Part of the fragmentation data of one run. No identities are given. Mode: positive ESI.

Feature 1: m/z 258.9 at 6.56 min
70.7 99
72.7 8
84.6 52
84.6 19
86.6 60
87.6 5
91.5 7
103.4 5
120.3 100
121.3 8
125.3 6
129.3 26
147.2 7
169.1 10
170.1 5
225.9 6
230.9 8
243.9 6

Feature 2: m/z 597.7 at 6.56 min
56.8 15
57.8 11
74.7 11
84.6 21
86.6 18
102.4 11
127.3 13
132.3 15
138.2 100
155.1 23
201.9 38
218.8 65
244.8 7
348.2 12
358.3 7
376.4 8
464.4 18
532.5 8

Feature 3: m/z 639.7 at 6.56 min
56.8 37
70.7 100
84.6 11
84.6 15
86.6 22
102.4 10
120.3 37
125.3 30
147.2 12
153.1 13
181.0 36
243.9 30
244.8 21
328.1 14
391.6 15
392.6 25
574.3 37
639.7 87

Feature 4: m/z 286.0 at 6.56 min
55.8 7
56.8 7
60.8 7
70.7 100
71.7 7
72.7 13
77.6 6
84.6 15
84.6 12
86.6 19
103.4 5
110.4 21
120.3 13
127.3 13
129.3 7

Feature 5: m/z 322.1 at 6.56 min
55.8 10
70.7 11
72.7 49
84.6 5
103.4 8
120.3 100
121.3 6
218.9 9
222.9 13

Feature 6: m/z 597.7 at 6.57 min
56.8 14
70.7 9
74.7 10
84.6 15
86.6 17
127.3 13
132.3 14
138.2 100
139.2 7
155.1 25
201.9 51
218.8 91
219.8 8
244.8 11
276.9 9
348.2 11
464.3 10
597.7 8

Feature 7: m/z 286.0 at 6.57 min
56.8 12
70.7 100
71.7 7
72.7 6
74.7 4
84.6 22
84.6 18
86.6 16
98.5 4
99.5 6
103.4 6
110.4 14
120.3 9
126.3 6
127.3 12
129.3 5

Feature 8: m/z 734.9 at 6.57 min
84.6 10
108.4 5
120.3 53
148.1 13
168.0 10
176.0 100
177.0 7
240.8 5
258.8 5
276.9 6
294.9 42
295.9 8
323.0 13
340.1 6
343.1 5
453.2 5
716.4 6
734.9 11

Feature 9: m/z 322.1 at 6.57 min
55.8 8
70.7 13
72.7 60
84.6 6
86.6 7
103.4 13
120.3 100
121.3 6
218.9 7
222.9 14

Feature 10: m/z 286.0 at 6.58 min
56.8 10
68.7 6
70.7 100
72.7 6
74.7 9
84.6 9
84.6 18
86.6 16
110.4 16
120.3 8
129.3 6

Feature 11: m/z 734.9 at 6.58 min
70.7 10
84.6 12
108.4 8
120.3 91
148.1 7
168.0 14
176.0 100
177.0 16
213.8 12
258.8 8
276.9 15
294.9 63
295.9 6
323.0 18
453.2 7
470.4 9
716.4 11
734.9 19

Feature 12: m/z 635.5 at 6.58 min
60.8 10
70.7 100
84.6 21
86.6 19
102.4 23
167.0 6
173.0 13
183.0 8
185.0 9
198.9 7
200.9 10
226.9 29
228.9 9
243.9 6
314.0 7
344.2 58
345.2 8
432.0 11

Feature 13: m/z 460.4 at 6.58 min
70.7 67
74.7 4
84.6 21
86.6 37
102.4 8
187.0 6
214.9 25
216.9 100
217.9 10
244.9 18

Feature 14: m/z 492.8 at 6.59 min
55.8 5
56.8 9
70.7 61
84.6 4
86.6 5
101.4 14
111.4 5
136.2 7
171.0 13
181.9 53
182.9 5
183.0 5
228.9 100
229.9 12
245.8 8
262.8 14

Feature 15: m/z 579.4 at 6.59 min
70.7 100
72.7 15
84.6 21
86.6 13
101.5 10
110.4 39
120.3 23
155.1 19
216.9 14
216.9 21
244.9 19
265.9 13
314.1 29
331.1 11
343.2 11
420.4 15
429.0 20
579.4 27

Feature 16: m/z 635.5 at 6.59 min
60.8 6
70.7 100
84.6 19
86.6 9
102.4 25
155.1 7
173.0 9
198.9 12
200.9 8
226.9 28
227.9 8
228.9 6
243.9 6
326.1 5
344.2 39
345.2 7
432.0 10
633.5 5

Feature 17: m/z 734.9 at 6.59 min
84.6 9
108.4 12
120.3 72
122.3 6
148.1 11
168.0 8
176.0 100
177.0 8
195.9 7
213.8 14
258.8 7
276.9 10
294.9 64
295.9 9
323.0 19
453.2 7
716.4 9
734.9 19

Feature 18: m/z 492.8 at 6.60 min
70.7 19
101.4 4
171.0 9
181.9 45
182.9 4
183.0 5
228.9 100
229.9 12
245.8 10
262.8 11

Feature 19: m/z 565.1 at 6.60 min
69.7 7
70.7 9
72.7 89
74.7 16
84.6 13
86.6 100
87.6 9
128.3 10
173.0 26
187.0 9
187.0 31
196.9 46
200.9 23
214.9 37
214.9 58
248.8 41
296.0 23
348.2 18

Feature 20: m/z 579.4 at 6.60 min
70.7 100
84.6 16
86.6 10
101.5 8
110.4 32
115.4 7
120.3 22
155.1 16
163.0 8
216.9 11
216.9 21
234.9 8
244.9 17
265.9 11
314.1 29
331.1 13
429.0 18
579.4 22

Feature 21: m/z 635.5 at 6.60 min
70.7 100
71.7 7
72.7 9
84.6 29
86.6 15
102.4 35
155.1 9
157.1 7
173.0 17
198.9 19
200.9 12
226.9 31
243.9 11
269.9 7
344.2 73
345.2 11
432.0 22
633.5 7

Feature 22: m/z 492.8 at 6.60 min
70.7 18
171.0 8
181.9 39
183.0 5
228.9 100
229.9 9
245.8 8
262.8 11

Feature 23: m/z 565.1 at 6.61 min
69.7 9
70.7 11
72.7 100
74.7 20
86.6 97
87.6 8
88.5 8
128.3 9
142.2 8
173.0 18
187.0 34
196.9 48
200.9 20
214.9 33
214.9 40
248.8 30
296.0 21
348.2 18

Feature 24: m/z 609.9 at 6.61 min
70.7 20
70.7 19
74.7 63
84.6 86
86.6 43
102.4 71
112.4 13
132.3 14
140.2 32
198.9 16
202.9 70
216.9 69
230.8 46
244.8 100
346.2 13
358.3 16
376.4 23
476.5 14

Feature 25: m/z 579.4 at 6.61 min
70.7 100
84.6 15
86.6 12
98.5 14
110.4 33
120.3 37
155.1 16
216.9 13
216.9 19
225.9 8
244.9 25
265.9 10
314.1 30
331.1 10
420.4 10
420.9 8
429.0 14
579.4 17

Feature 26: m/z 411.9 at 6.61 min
70.7 49
72.7 18
116.3 11
171.1 11
212.9 100
213.9 8

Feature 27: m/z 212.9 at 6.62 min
57.7 12
70.7 100
81.6 12
84.6 11
85.5 12
86.6 12
93.5 12
116.3 16
119.3 11
133.2 11
137.2 15
147.6 11
154.1 19
155.1 12
169.0 24
170.0 35
197.9 19
212.9 90

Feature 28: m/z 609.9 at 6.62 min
56.8 12
70.7 16
70.7 13
74.7 56
84.6 100
86.6 36
101.5 19
102.4 65
112.4 16
132.3 13
140.2 28
202.9 49
216.9 50
230.8 51
244.8 87
376.4 22
476.5 19
609.9 16

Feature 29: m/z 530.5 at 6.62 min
70.7 100
74.7 5
84.6 4
86.6 16
183.0 19
198.9 4
210.9 33
216.9 43
312.1 21
318.1 19
530.5 6

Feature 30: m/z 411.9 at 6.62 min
70.7 41
72.7 16
116.3 8
171.1 11
212.9 100
213.9 10

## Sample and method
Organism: Pseudomonas aeruginosa
Instrument: timsTOF Pro
Study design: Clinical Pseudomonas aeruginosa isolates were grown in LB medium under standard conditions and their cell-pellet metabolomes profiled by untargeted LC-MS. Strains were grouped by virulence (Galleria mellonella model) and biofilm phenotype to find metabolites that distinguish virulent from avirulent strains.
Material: bacterial cell pellet
Extract: methanol
Method: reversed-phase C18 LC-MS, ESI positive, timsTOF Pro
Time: grown to OD600 about 2
Medium: LB medium
Strain: isolate MHH16050
Study: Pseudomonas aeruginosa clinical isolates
